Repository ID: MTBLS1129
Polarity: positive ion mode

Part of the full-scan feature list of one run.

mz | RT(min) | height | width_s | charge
514.327 | 7.32 | 8.0e3 | 3 | -
534.354 | 7.32 | 7.2e3 | 3 | 1
265.650 | 7.32 | 3.1e3 | 3 | -
724.520 | 7.32 | 2.8e3 | 12 | -
340.395 | 7.33 | 5.2e3 | 3 | -
544.351 | 7.33 | 3.0e3 | 3 | -
337.275 | 7.33 | 4.9e3 | 2 | -
263.237 | 7.33 | 4.5e3 | 3 | -
317.181 | 7.34 | 9.8e3 | 3 | 1
536.408 | 7.34 | 7.6e3 | 3 | -
326.305 | 7.34 | 6.2e3 | 5 | -
355.283 | 7.34 | 3.8e3 | 8 | -
377.265 | 7.34 | 3.7e3 | 3 | 1
445.338 | 7.34 | 3.1e3 | 3 | -
317.177 | 7.35 | 1.1e4 | 3 | 1
335.150 | 7.35 | 9.1e3 | 3 | 1
650.437 | 7.35 | 3.1e3 | 4 | -
733.403 | 7.35 | 3.1e3 | 3 | 1
229.142 | 7.36 | 4.4e3 | 6 | -
410.760 | 7.36 | 3.9e3 | 26 | 2
143.959 | 7.37 | 5.6e3 | 25 | -
149.081 | 7.37 | 4.1e3 | 31 | -
748.525 | 7.37 | 3.8e3 | 14 | -
344.259 | 7.37 | 4.7e3 | 4 | 1
538.343 | 7.37 | 3.1e3 | 18 | -
311.256 | 7.38 | 2.8e3 | 5 | -
184.985 | 7.38 | 7.3e3 | 30 | -
428.335 | 7.38 | 4.5e3 | 31 | -
305.246 | 7.39 | 3.4e3 | 2 | -
362.237 | 7.39 | 3.0e3 | 12 | -
186.981 | 7.40 | 3.1e3 | 30 | -
217.107 | 7.40 | 5.7e3 | 4 | -
400.273 | 7.40 | 4.5e3 | 9 | -
504.344 | 7.40 | 4.1e3 | 16 | -
833.596 | 7.40 | 3.1e3 | 3 | -
751.393 | 7.40 | 3.0e3 | 2 | -
735.418 | 7.41 | 1.8e4 | 2 | 1
496.340 | 7.41 | 5.8e3 | 4 | 1
478.327 | 7.42 | 7.6e3 | 29 | -
337.104 | 7.42 | 3.4e3 | 17 | -
538.384 | 7.43 | 1.0e4 | 3 | 1
546.485 | 7.44 | 9.1e3 | 16 | 1
560.376 | 7.44 | 4.6e3 | 3 | -
354.286 | 7.44 | 3.4e3 | 10 | -
167.986 | 7.44 | 3.1e3 | 58 | -
166.104 | 7.44 | 3.0e3 | 26 | -
445.332 | 7.44 | 3.0e3 | 9 | -
133.063 | 7.44 | 3.6e3 | 85 | -
445.338 | 7.44 | 2.9e3 | 6 | -
665.467 | 7.45 | 5.7e3 | 24 | -
750.537 | 7.46 | 2.8e3 | 15 | -
351.217 | 7.46 | 9.9e3 | 2 | 1
811.606 | 7.46 | 5.5e3 | 7 | -
435.181 | 7.46 | 5.1e3 | 3 | 1
753.526 | 7.46 | 4.3e3 | 14 | -
536.407 | 7.46 | 3.3e3 | 4 | -
766.567 | 7.46 | 2.9e3 | 7 | -
247.167 | 7.46 | 2.7e3 | 7 | -
768.577 | 7.47 | 5.1e3 | 9 | -
293.224 | 7.47 | 4.5e3 | 3 | -
182.961 | 7.47 | 3.5e3 | 66 | -
229.139 | 7.47 | 4.7e3 | 8 | -
500.287 | 7.48 | 3.9e3 | 4 | 1
502.328 | 7.48 | 3.2e3 | 13 | -
305.247 | 7.48 | 1.5e4 | 3 | 1
480.343 | 7.48 | 4.9e3 | 4 | 1
383.276 | 7.48 | 3.4e3 | 4 | -
679.414 | 7.49 | 4.3e3 | 3 | 1
378.298 | 7.49 | 4.2e3 | 5 | -
491.275 | 7.50 | 3.4e3 | 4 | -
217.104 | 7.50 | 5.7e3 | 6 | -
472.362 | 7.50 | 3.7e3 | 32 | -
241.885 | 7.51 | 6.5e3 | 3 | -
280.098 | 7.51 | 6.1e3 | 9 | -
319.197 | 7.51 | 6.0e3 | 2 | -
382.318 | 7.51 | 3.7e3 | 3 | -
100.112 | 7.51 | 3.6e3 | 2 | -
132.055 | 7.51 | 3.0e3 | 3 | -
518.358 | 7.51 | 4.3e3 | 5 | -
445.331 | 7.51 | 2.8e3 | 2 | -
256.263 | 7.52 | 1.5e4 | 4 | 1
722.511 | 7.52 | 5.6e3 | 25 | 1
741.530 | 7.52 | 3.8e3 | 15 | -
372.272 | 7.52 | 3.7e3 | 4 | 2
359.242 | 7.52 | 3.2e3 | 19 | -
868.540 | 7.52 | 2.8e3 | 6 | -
410.762 | 7.52 | 2.8e3 | 12 | -
796.516 | 7.52 | 2.8e3 | 6 | 1
381.298 | 7.53 | 5.6e3 | 3 | -
403.282 | 7.53 | 4.1e3 | 2 | -
733.554 | 7.53 | 2.7e3 | 10 | -
255.232 | 7.54 | 4.4e3 | 3 | -
334.207 | 7.54 | 4.2e3 | 3 | -
352.178 | 7.54 | 1.2e4 | 2 | -
311.151 | 7.54 | 1.1e4 | 3 | 1
219.210 | 7.54 | 1.1e4 | 3 | 1
334.203 | 7.54 | 5.4e3 | 2 | -
354.173 | 7.54 | 4.3e3 | 3 | -
318.225 | 7.54 | 4.2e3 | 3 | -
343.287 | 7.55 | 1.8e4 | 12 | -
